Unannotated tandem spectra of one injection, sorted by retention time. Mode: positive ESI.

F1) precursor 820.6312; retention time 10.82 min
184.053/1
496.316/1
753.555/1
759.524/1
760.531/1
817.602/1
818.608/2
820.630/100

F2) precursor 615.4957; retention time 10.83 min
149.022/2
289.164/3
355.062/1
356.057/1
357.058/4
358.061/1
612.464/3
612.517/3
613.483/8
615.495/100

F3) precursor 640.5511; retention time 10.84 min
85.000/13
144.079/3
177.145/4
195.157/6
295.178/3
297.195/20
298.199/4
637.483/9
638.535/17
640.551/100

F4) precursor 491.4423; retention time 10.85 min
95.057/5
113.072/4
151.089/9
165.108/29
166.111/4
179.124/8
235.191/100
236.195/19
249.172/10
253.202/16

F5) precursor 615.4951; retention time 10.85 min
239.080/6
286.996/5
301.051/7
355.061/10
356.062/8
357.060/18
358.060/6
612.513/8
613.487/9
615.496/100

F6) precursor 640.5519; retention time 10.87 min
84.999/21
177.145/6
195.156/8
297.195/21
298.198/6
353.201/11
637.482/38
638.485/25
638.533/17
640.552/100

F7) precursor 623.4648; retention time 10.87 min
84.999/14
99.017/17
200.147/17
311.212/12
371.248/10
477.985/11
540.005/25
563.443/49
564.446/20
623.464/100

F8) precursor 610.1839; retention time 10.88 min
149.023/14
221.068/27
239.080/38
281.040/16
284.997/30
299.051/37
355.061/100
356.063/31
357.060/17
418.990/13

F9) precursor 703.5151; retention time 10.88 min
304.142/1
322.157/3
350.150/1
462.283/2
479.260/4
565.455/2
591.386/16
592.393/7
701.537/5
703.515/100

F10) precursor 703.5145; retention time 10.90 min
286.130/1
400.339/1
479.262/4
480.264/2
566.455/1
591.388/16
592.394/4
700.550/2
701.546/6
703.515/100

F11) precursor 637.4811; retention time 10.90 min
84.999/31
144.080/7
177.143/7
195.154/6
295.180/7
297.196/33
353.201/17
635.462/9
635.507/7
637.482/100

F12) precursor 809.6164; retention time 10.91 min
128.121/1
158.942/3
527.342/2
528.366/1
583.253/3
640.550/1
670.541/1
806.613/2
807.598/3
809.615/100

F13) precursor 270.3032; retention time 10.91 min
102.101/4
131.062/2
184.184/2
186.203/36
187.207/5
226.237/13
254.235/2
255.236/2
268.254/2
270.302/100

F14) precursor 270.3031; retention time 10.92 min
97.073/3
102.101/4
184.190/4
186.203/45
187.206/3
226.239/12
227.237/3
230.124/2
268.254/3
270.303/100

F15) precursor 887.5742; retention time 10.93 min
591.258/100
592.263/44
608.261/14
609.270/55
610.272/20
820.634/19
821.630/11
869.559/11
870.569/11
887.572/26

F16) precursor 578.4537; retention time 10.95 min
196.077/100
197.078/9
578.455/63

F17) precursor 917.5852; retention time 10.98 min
552.273/11
565.244/15
579.261/43
580.265/22
607.257/27
639.281/76
640.287/31
885.558/46
886.561/28
917.584/100

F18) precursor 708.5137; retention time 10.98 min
439.199/11
495.263/72
496.265/25
551.327/100
552.330/38
607.391/92
608.394/44
609.399/10
663.455/79
664.460/38

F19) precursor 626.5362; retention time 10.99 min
85.000/16
99.018/10
239.221/2
283.181/2
311.212/10
312.212/3
623.030/7
623.463/3
624.518/7
626.536/100

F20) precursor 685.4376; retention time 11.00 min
685.437/100

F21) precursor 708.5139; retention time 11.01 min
439.198/15
495.263/78
496.267/27
551.327/100
552.331/37
607.391/96
608.395/39
609.398/9
663.454/77
664.457/37

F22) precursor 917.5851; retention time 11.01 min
552.271/19
565.243/13
579.259/47
580.266/25
607.255/33
639.283/98
640.288/33
885.557/40
886.561/21
917.585/100

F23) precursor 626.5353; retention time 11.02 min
85.000/10
99.017/11
209.173/4
239.221/4
297.198/3
311.214/6
623.022/6
624.033/3
624.517/8
626.537/100

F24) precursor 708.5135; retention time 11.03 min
439.200/16
495.263/85
496.267/27
551.327/100
552.331/37
607.391/99
608.394/45
609.398/9
663.454/83
664.457/40

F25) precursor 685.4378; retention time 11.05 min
685.438/100

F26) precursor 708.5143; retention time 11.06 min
439.199/16
495.263/83
496.266/28
551.328/100
552.330/38
607.391/92
608.396/41
609.402/8
663.455/74
664.458/37

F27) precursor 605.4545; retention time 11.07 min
321.172/2
325.203/3
347.249/1
348.282/1
351.216/1
352.386/1
602.488/2
603.415/1
603.476/3
605.453/100

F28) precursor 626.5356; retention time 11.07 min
84.999/10
99.017/16
144.079/3
297.197/3
311.212/12
312.214/4
623.031/7
624.031/3
624.524/6
626.535/100

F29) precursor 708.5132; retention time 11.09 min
439.200/11
495.263/85
496.267/30
551.327/85
552.329/36
607.390/100
608.393/38
639.491/11
663.455/66
664.455/26

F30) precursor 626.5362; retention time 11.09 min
85.000/12
99.017/14
109.075/3
144.080/6
257.234/3
311.210/9
370.286/3
623.028/3
624.521/8
626.536/100

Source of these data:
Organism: Sarcophyton glaucum
Instrument: maXis
Study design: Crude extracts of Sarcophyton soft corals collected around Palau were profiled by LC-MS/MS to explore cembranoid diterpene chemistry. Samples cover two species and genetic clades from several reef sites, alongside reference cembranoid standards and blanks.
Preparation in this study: Dried coral extracted with dichloromethane-methanol (1:1); reverse phase C18 LC, ESI positive, maXis QTOF; technical replicates and duplicate injections; internal standard added.
Strain: S. glaucum clade D
Method: C18 reverse phase, ESI positive, maXis
Setting: Short Drop-Off, outer slope
Extract: dichloromethane-methanol (1:1)
Material: soft coral crude extract
Latitude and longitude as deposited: 7.26 N, 134.52 E
Title: Sarcophyton coral samples from Palau
Tags: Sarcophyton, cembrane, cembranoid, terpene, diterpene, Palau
